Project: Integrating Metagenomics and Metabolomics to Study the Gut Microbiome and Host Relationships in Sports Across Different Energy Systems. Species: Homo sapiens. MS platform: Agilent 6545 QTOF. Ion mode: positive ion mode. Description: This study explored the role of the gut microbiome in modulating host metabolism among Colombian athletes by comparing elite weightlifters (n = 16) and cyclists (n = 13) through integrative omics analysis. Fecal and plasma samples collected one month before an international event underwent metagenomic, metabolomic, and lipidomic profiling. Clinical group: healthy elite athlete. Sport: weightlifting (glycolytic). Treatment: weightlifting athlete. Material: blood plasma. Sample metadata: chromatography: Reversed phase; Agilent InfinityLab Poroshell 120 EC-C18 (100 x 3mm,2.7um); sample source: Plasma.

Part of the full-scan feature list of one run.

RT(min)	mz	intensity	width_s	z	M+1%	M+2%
14.12	679.511	1.3e3	37	-	-	-
14.12	520.337	1.3e3	13	-	-	-
14.12	812.547	1.3e3	7	-	-	-
14.12	230.248	1.2e3	30	-	-	-
14.13	798.616	2.1e3	6	-	-	-
14.13	415.322	1.9e3	6	-	-	-
14.13	97.101	1.6e3	22	-	-	-
14.13	490.359	1.6e3	5	-	-	-
14.15	263.237	2.5e3	37	-	-	-
14.15	299.259	2.3e3	12	-	-	-
14.15	577.408	2.2e3	4	-	-	-
14.15	118.967	2.0e3	60	-	-	-
14.15	771.573	2.0e3	5	-	-	-
14.15	921.459	1.6e3	34	1	81	-
14.15	887.511	1.5e3	12	-	-	-
14.17	121.065	5.0e3	10	-	-	-
14.17	344.263	3.5e3	6	-	-	-
14.17	524.452	1.6e3	12	-	-	-
14.17	309.204	1.5e3	25	-	-	-
14.18	77.941	5.4e3	111	-	-	-
14.18	251.047	3.4e3	5	-	-	-
14.18	114.091	1.7e3	18	-	-	-
14.18	702.561	1.4e3	12	-	-	-
14.20	374.304	7.3e3	7	1	23	-
14.20	335.295	7.1e3	7	1	23	-
14.20	371.102	6.8e3	5	-	-	-
14.20	465.357	6.5e3	6	1	37	-
14.20	445.121	6.0e3	6	-	-	-
14.20	225.043	5.5e3	4	-	-	-
14.20	658.511	3.8e3	10	1	52	-
14.20	425.363	3.8e3	5	-	-	-
14.20	149.045	3.5e3	6	-	-	-
14.20	574.396	2.5e3	7	-	-	-
14.20	575.394	2.4e3	11	-	-	-
14.20	352.357	2.1e3	8	-	-	-
14.20	532.371	1.4e3	9	-	-	-
14.20	291.232	1.3e3	6	-	-	-
14.20	96.938	1.2e3	11	-	-	-
14.20	549.412	1.2e3	15	-	-	-
14.22	501.395	8.9e3	5	-	-	-
14.22	541.387	4.8e3	4	-	-	-
14.22	521.422	3.3e3	5	-	-	-
14.22	277.217	2.8e3	8	-	-	-
14.22	519.405	2.8e3	5	-	-	-
14.22	885.501	2.2e3	109	-	-	-
14.22	811.728	1.3e3	8	-	-	-
14.23	787.663	7.5e3	13	-	-	-
14.23	279.232	7.1e3	6	1	21	-
14.23	678.506	2.2e3	71	-	-	-
14.23	556.444	1.3e3	31	-	-	-
14.25	400.249	6.2e3	5	-	-	-
14.25	614.484	5.1e3	8	1	33	-
14.25	405.203	3.1e3	4	-	-	-
14.25	781.604	2.9e3	6	-	-	-
14.25	205.123	2.5e3	9	-	-	-
14.25	123.117	2.0e3	62	-	-	-
14.25	249.186	1.9e3	8	-	-	-
14.25	105.034	1.4e3	10	-	-	-
14.25	776.565	1.3e3	11	-	-	-
14.27	531.367	3.9e3	11	-	-	-
14.27	835.663	2.0e3	17	-	-	-
14.27	530.370	2.0e3	11	-	-	-
14.27	485.350	1.9e3	19	-	-	-
14.27	774.560	1.7e3	10	-	-	-
14.27	177.113	1.6e3	11	-	-	-
14.27	349.296	1.5e3	18	-	-	-
14.27	569.433	1.4e3	17	-	-	-
14.27	393.320	1.3e3	10	-	-	-
14.27	611.364	1.3e3	8	-	-	-
14.28	570.458	5.3e3	10	1	38	-
14.28	314.270	3.2e3	6	-	-	-
14.28	433.368	2.5e3	14	-	-	-
14.28	132.102	2.3e3	8	-	-	-
14.28	473.324	2.1e3	12	-	-	-
14.28	717.590	1.7e3	35	-	-	-
14.28	339.272	1.5e3	7	-	-	-
14.28	102.955	1.5e3	21	-	-	-
14.28	433.333	1.4e3	12	-	-	-
14.28	798.567	1.4e3	11	-	-	-
14.28	863.510	1.4e3	7	-	-	-
14.28	517.387	1.3e3	6	-	-	-
14.28	855.583	1.3e3	16	-	-	-
14.28	751.547	1.2e3	9	-	-	-
14.30	489.356	7.0e3	7	1	31	-
14.30	281.248	5.6e3	6	-	-	-
14.30	509.381	5.5e3	4	-	-	-
14.30	387.311	5.3e3	5	-	-	-
14.30	403.359	4.4e3	8	-	-	-
14.30	479.371	3.6e3	5	-	-	-
14.30	920.455	2.7e3	59	-	-	-
14.30	431.352	2.5e3	19	-	-	-
14.30	888.520	2.2e3	50	-	-	-
14.30	848.594	2.2e3	6	-	-	-
14.30	93.956	1.9e3	14	-	-	-
14.30	158.154	1.6e3	10	-	-	-
14.30	407.334	1.4e3	13	-	-	-
14.30	441.357	1.3e3	6	-	-	-
14.30	774.649	1.2e3	13	-	-	-
14.32	326.306	5.7e3	4	-	-	-
14.32	313.274	3.3e3	5	-	-	-
14.32	475.379	2.8e3	10	-	-	-
14.32	515.372	2.3e3	21	-	-	-
14.33	526.432	4.9e3	8	1	32	-
14.33	797.589	2.6e3	5	-	-	-
14.35	904.478	7.3e3	59	1	61	-
14.35	116.972	4.2e3	78	-	-	-
14.35	486.341	1.5e3	12	-	-	-
14.35	417.336	1.5e3	10	-	-	-
14.35	865.490	1.4e3	24	-	-	-
14.35	866.493	1.4e3	17	-	-	-
14.35	122.054	1.4e3	10	-	-	-
14.36	450.320	4.9e3	4	-	-	-
14.36	475.340	4.3e3	7	-	-	-
14.36	482.405	4.1e3	8	-	-	-
14.36	478.330	3.7e3	111	-	-	-
14.36	435.348	3.0e3	8	-	-	-
14.36	725.558	2.2e3	16	-	-	-
14.36	62.929	2.2e3	50	-	-	-
14.36	562.424	1.8e3	10	-	-	-
14.36	555.367	1.8e3	4	-	-	-
14.36	946.480	1.5e3	7	-	-	-
14.36	521.418	1.3e3	6	-	-	-
14.38	568.429	2.8e3	23	-	-	-
14.38	728.588	2.2e3	31	-	-	-
14.38	807.630	2.1e3	27	-	-	-
14.38	878.474	1.5e3	27	-	-	-
14.38	946.464	1.5e3	14	-	-	-
14.38	854.464	1.3e3	14	-	-	-
14.40	337.202	4.2e3	4	-	-	-
14.40	461.324	3.9e3	4	-	-	-
14.40	587.512	2.7e3	16	-	-	-
14.40	438.379	2.7e3	11	-	-	-
14.40	147.081	2.4e3	5	-	-	-
14.40	747.572	2.4e3	52	-	-	-
14.40	277.217	2.2e3	17	-	-	-
14.40	890.504	2.1e3	18	-	-	-
14.40	831.628	2.0e3	11	-	-	-
14.40	149.096	1.9e3	9	-	-	-
14.40	151.097	1.7e3	7	-	-	-
14.40	821.627	1.6e3	24	-	-	-
14.40	239.150	1.6e3	9	-	-	-
14.40	872.545	1.5e3	13	-	-	-
14.40	184.088	1.5e3	10	-	-	-
14.40	800.673	1.4e3	12	-	-	-
14.41	754.574	5.5e3	29	-	-	-
14.41	326.162	4.6e3	5	-	-	-
14.41	798.539	3.5e3	34	1	67	-
14.41	572.452	2.0e3	9	-	-	-
14.41	776.557	1.6e3	12	-	-	-
14.41	822.594	1.6e3	25	-	-	-
14.41	847.539	1.5e3	11	-	-	-
14.41	506.360	1.4e3	26	-	-	-
14.41	702.561	1.4e3	6	-	-	-
14.43	467.374	7.1e3	5	1	35	-
14.43	449.363	5.4e3	5	1	32	-
14.43	547.520	5.2e3	17	1	35	-
14.43	835.663	2.5e3	11	-	-	-
14.43	922.465	2.2e3	54	-	-	-
14.43	195.123	2.1e3	34	-	-	-
14.43	84.946	2.0e3	123	-	-	-
14.43	628.376	1.9e3	23	-	-	-
14.43	700.530	1.7e3	14	-	-	-
14.43	59.931	1.7e3	65	-	-	-
14.45	420.215	7.2e3	5	-	-	-
14.45	507.367	5.9e3	5	-	-	-
14.45	57.935	4.0e3	63	-	-	-
14.45	296.128	3.0e3	4	-	-	-
14.45	121.040	2.4e3	8	-	-	-
14.45	889.528	2.1e3	102	-	-	-
14.45	743.611	2.1e3	9	-	-	-
14.45	115.964	1.7e3	5	-	-	-
14.45	833.649	1.7e3	13	-	-	-
14.45	773.645	1.6e3	15	-	-	-
14.45	513.356	1.5e3	17	-	-	-
14.45	886.524	1.4e3	14	-	-	-
14.45	611.366	1.2e3	16	-	-	-
14.45	911.518	1.2e3	15	-	-	-
14.46	355.070	4.7e3	4	-	-	-
14.46	121.028	4.5e3	7	-	-	-
14.46	473.363	1.6e3	18	-	-	-
14.46	93.956	1.3e3	9	-	-	-
14.46	512.416	1.2e3	5	-	-	-
14.46	928.484	1.2e3	12	-	-	-
14.48	587.424	2.0e3	12	-	-	-
14.48	890.509	1.8e3	11	-	-	-
14.48	568.478	1.5e3	15	-	-	-
14.48	575.392	1.3e3	6	-	-	-
14.48	81.070	1.2e3	10	-	-	-
14.50	716.517	5.6e3	5	1	43	-
14.50	924.485	1.9e3	58	-	-	-
14.50	479.334	1.8e3	70	-	-	-
14.50	855.587	1.4e3	8	-	-	-
14.50	719.537	1.3e3	18	-	-	-
14.50	607.445	1.2e3	6	-	-	-
14.51	281.248	6.1e3	7	-	-	-
14.51	153.128	4.8e3	4	-	-	-
14.51	565.412	3.6e3	8	-	-	-
14.51	862.504	2.4e3	60	-	-	-
14.51	338.377	2.1e3	30	-	-	-
14.51	299.258	1.7e3	5	-	-	-
14.53	256.264	8.2e3	5	-	-	-
14.53	533.383	7.0e3	5	1	30	-
14.53	755.575	2.9e3	14	-	-	-
14.53	511.397	2.6e3	5	-	-	-
14.53	463.340	2.6e3	20	-	-	-
14.53	413.304	2.3e3	7	-	-	-
14.53	886.504	2.2e3	92	-	-	-
14.53	376.319	2.0e3	7	-	-	-
14.53	337.330	2.0e3	8	-	-	-
14.53	59.931	1.9e3	42	-	-	-
14.53	412.295	1.8e3	9	-	-	-
14.53	319.301	1.6e3	10	-	-	-
14.55	493.351	4.7e3	3	-	-	-
14.55	453.358	2.8e3	5	-	-	-
14.55	393.321	1.5e3	20	-	-	-
14.55	801.683	1.4e3	10	-	-	-
14.55	898.465	1.3e3	11	-	-	-
14.56	672.491	6.2e3	5	1	36	-
14.56	751.557	2.8e3	9	-	-	-
14.56	471.369	2.1e3	6	-	-	-
14.56	791.624	1.4e3	17	-	-	-
14.56	799.456	1.4e3	5	-	-	-
14.56	802.539	1.3e3	12	-	-	-
14.58	552.404	3.4e3	5	-	-	-
14.58	543.398	3.1e3	14	2	68	-
14.58	553.406	2.4e3	5	-	-	-
14.58	184.086	2.4e3	11	-	-	-
14.58	479.372	2.4e3	16	-	-	-
14.58	684.563	2.1e3	23	-	-	-
14.58	477.356	2.0e3	15	-	-	-
14.58	824.613	1.4e3	15	-	-	-
14.60	147.081	3.0e3	7	-	-	-
14.60	391.357	2.4e3	6	-	-	-
14.60	433.368	1.9e3	6	-	-	-
14.60	789.671	1.7e3	31	-	-	-
14.60	378.299	1.7e3	6	-	-	-
14.60	800.620	1.4e3	6	-	-	-
14.60	389.342	1.3e3	7	-	-	-
14.61	390.314	3.4e3	6	-	-	-
14.61	577.408	2.5e3	17	-	-	-
14.61	689.560	2.0e3	87	-	-	-
14.61	417.338	1.8e3	7	-	-	-
14.61	764.596	1.3e3	19	-	-	-
14.61	74.938	1.2e3	12	-	-	-
14.63	628.464	6.5e3	6	1	42	-
14.63	797.453	5.7e3	34	-	-	-
14.63	493.389	4.5e3	5	-	-	-
14.63	335.296	2.3e3	5	-	-	-
14.63	887.504	1.6e3	25	-	-	-
14.63	374.303	1.5e3	16	-	-	-
14.63	848.655	1.5e3	10	-	-	-
14.63	349.296	1.4e3	13	-	-	-
14.63	158.154	1.3e3	7	-	-	-
14.65	519.406	4.8e3	6	1	39	-
14.65	521.385	2.7e3	11	-	-	-
14.65	888.519	2.6e3	38	-	-	-
14.65	501.393	1.6e3	6	-	-	-
14.65	890.524	1.6e3	50	-	-	-
14.65	499.374	1.6e3	12	-	-	-
14.65	865.516	1.5e3	10	-	-	-
14.65	956.507	1.4e3	5	-	-	-
14.65	899.498	1.3e3	19	-	-	-
14.65	813.426	1.3e3	13	-	-	-
14.65	897.456	1.2e3	15	-	-	-
14.66	135.044	6.7e3	13	-	-	-
14.66	161.096	5.7e3	6	-	-	-
14.66	678.553	4.8e3	36	-	-	-
14.66	916.515	1.9e3	38	-	-	-
14.66	264.269	1.9e3	17	-	-	-
14.66	921.455	1.7e3	15	-	-	-
14.66	612.506	1.3e3	12	-	-	-
14.68	531.367	4.1e3	6	-	-	-
14.68	121.072	1.6e3	32	-	-	-
14.68	631.483	1.4e3	16	-	-	-
14.68	748.527	1.2e3	8	-	-	-
14.69	310.311	8.1e3	6	1	35	-
14.69	798.600	3.5e3	45	-	-	-
14.69	236.238	2.6e3	31	-	-	-
14.69	767.533	2.0e3	13	-	-	-
14.69	492.375	2.0e3	4	-	-	-
14.69	777.470	1.8e3	36	1	65	-
14.69	863.512	1.5e3	23	-	-	-
14.69	933.498	1.3e3	9	-	-	-
14.71	584.437	8.3e3	5	1	42	-
14.71	141.114	2.1e3	31	-	-	-
14.71	778.573	2.0e3	33	-	-	-
14.71	853.556	1.9e3	31	-	-	-
14.71	431.351	1.6e3	8	-	-	-
14.71	865.495	1.5e3	20	1	73	-
14.71	757.459	1.5e3	13	-	-	-
14.71	794.518	1.4e3	7	-	-	-
14.71	823.604	1.3e3	14	-	-	-
14.71	775.474	1.2e3	10	-	-	-
14.73	329.248	7.0e3	4	-	-	-
14.73	713.500	3.9e3	31	1	47	-
14.73	836.666	2.7e3	29	1	53	-
14.73	788.349	2.5e3	16	-	-	-
14.73	823.545	2.3e3	9	-	-	-
14.73	719.575	2.2e3	36	-	-	-
14.73	770.513	2.2e3	8	-	-	-
14.73	777.525	2.1e3	27	-	-	-
14.73	800.609	1.9e3	13	-	-	-
14.74	788.558	4.8e3	19	-	-	-
14.74	781.620	4.3e3	30	-	-	-
14.74	184.087	2.9e3	16	-	-	-
14.74	868.523	1.7e3	9	-	-	-
14.74	985.257	1.4e3	7	-	-	-
14.74	796.709	1.3e3	8	-	-	-
14.74	849.557	1.3e3	15	-	-	-
14.76	798.454	3.5e3	31	1	48	-
14.76	816.637	2.0e3	42	-	-	-
14.76	801.682	1.7e3	12	-	-	-
14.76	520.436	1.3e3	13	-	-	-
14.76	854.461	1.3e3	19	-	-	-
14.78	503.409	3.1e3	5	-	-	-
14.78	640.537	2.9e3	13	-	-	-
14.78	774.631	2.6e3	13	-	-	-
14.78	543.402	1.8e3	6	-	-	-
14.78	357.230	1.7e3	24	-	-	-
14.78	468.387	1.5e3	18	-	-	-
14.78	115.964	1.4e3	16	-	-	-
14.78	728.559	1.4e3	12	-	-	-
14.78	850.667	1.2e3	7	-	-	-
14.79	540.411	8.7e3	5	1	35	-
14.79	465.218	4.5e3	4	-	-	-
14.79	429.374	3.9e3	45	-	-	-
14.79	798.616	3.7e3	17	-	-	-
14.79	485.357	1.8e3	24	-	-	-
14.79	802.537	1.6e3	15	-	-	-
14.79	403.360	1.6e3	13	-	-	-
14.81	239.238	6.0e3	4	-	-	-
14.81	257.248	4.4e3	4	-	-	-
14.81	378.298	2.7e3	8	-	-	-
14.81	83.086	2.2e3	5	-	-	-
14.81	501.394	2.2e3	6	-	-	-
14.81	575.391	2.1e3	32	-	-	-
14.81	473.364	2.0e3	10	-	-	-
14.81	177.112	1.9e3	35	-	-	-
14.81	789.678	1.8e3	12	-	-	-
14.81	591.458	1.5e3	16	-	-	-
14.81	731.544	1.4e3	12	-	-	-
14.83	766.533	4.6e3	8	-	-	-
14.83	835.661	3.7e3	12	-	-	-
14.83	298.365	2.0e3	7	-	-	-
14.83	97.101	1.9e3	17	-	-	-
14.83	304.318	1.6e3	21	-	-	-
14.83	748.538	1.4e3	13	-	-	-
14.83	769.676	1.4e3	9	-	-	-
14.84	379.227	6.6e3	5	-	-	-
14.84	896.453	2.3e3	57	-	-	-
14.84	858.495	1.9e3	59	-	-	-
14.84	727.546	1.5e3	4	-	-	-
14.84	627.535	1.3e3	13	-	-	-
14.86	444.347	3.0e3	5	-	-	-
14.86	860.500	2.4e3	100	-	-	-
14.86	799.637	1.3e3	11	-	-	-
14.86	470.421	1.3e3	14	-	-	-
14.88	250.087	6.4e3	4	-	-	-
14.88	232.076	3.8e3	4	-	-	-
14.88	536.165	1.7e3	102	-	-	-
14.88	121.072	1.6e3	18	-	-	-
14.89	535.398	8.8e3	5	-	-	-
14.89	536.467	3.9e3	5	-	-	-
14.89	414.431	3.4e3	6	-	-	-
14.89	628.375	2.3e3	31	-	-	-
14.89	475.378	2.1e3	37	-	-	-
14.89	521.383	2.1e3	10	-	-	-
14.89	887.511	1.7e3	19	-	-	-
14.89	525.379	1.7e3	4	-	-	-
14.89	437.362	1.6e3	7	-	-	-
14.89	946.470	1.5e3	11	-	-	-
14.91	574.387	2.7e3	7	-	-	-
14.91	745.556	2.4e3	8	-	-	-
14.91	445.368	2.0e3	16	-	-	-
14.91	864.488	2.0e3	101	-	-	-
14.91	579.425	1.9e3	8	-	-	-
14.91	748.581	1.9e3	16	-	-	-
14.91	505.349	1.7e3	11	-	-	-
14.91	664.457	1.6e3	8	-	-	-
14.91	830.695	1.3e3	8	-	-	-
14.93	473.363	3.5e3	5	-	-	-
14.93	513.357	2.9e3	21	-	-	-
14.93	62.929	2.0e3	16	-	-	-
14.93	861.502	1.9e3	76	-	-	-
14.93	702.561	1.7e3	13	-	-	-
14.93	928.481	1.6e3	11	-	-	-
14.93	431.352	1.4e3	5	-	-	-
14.93	923.489	1.4e3	9	-	-	-
14.94	788.668	6.3e3	10	-	-	-
14.94	790.620	5.2e3	34	-	-	-
14.94	805.617	3.7e3	11	-	-	-
14.94	354.338	2.2e3	8	-	-	-
14.94	824.611	1.9e3	21	-	-	-
14.96	305.247	8.2e3	4	-	-	-
14.96	775.571	4.0e3	44	-	-	-
14.96	596.510	3.6e3	15	-	-	-
14.96	672.527	3.0e3	12	-	-	-
14.96	823.516	2.5e3	11	-	-	-
14.96	407.336	2.5e3	20	-	-	-
14.96	907.495	2.2e3	56	-	-	-
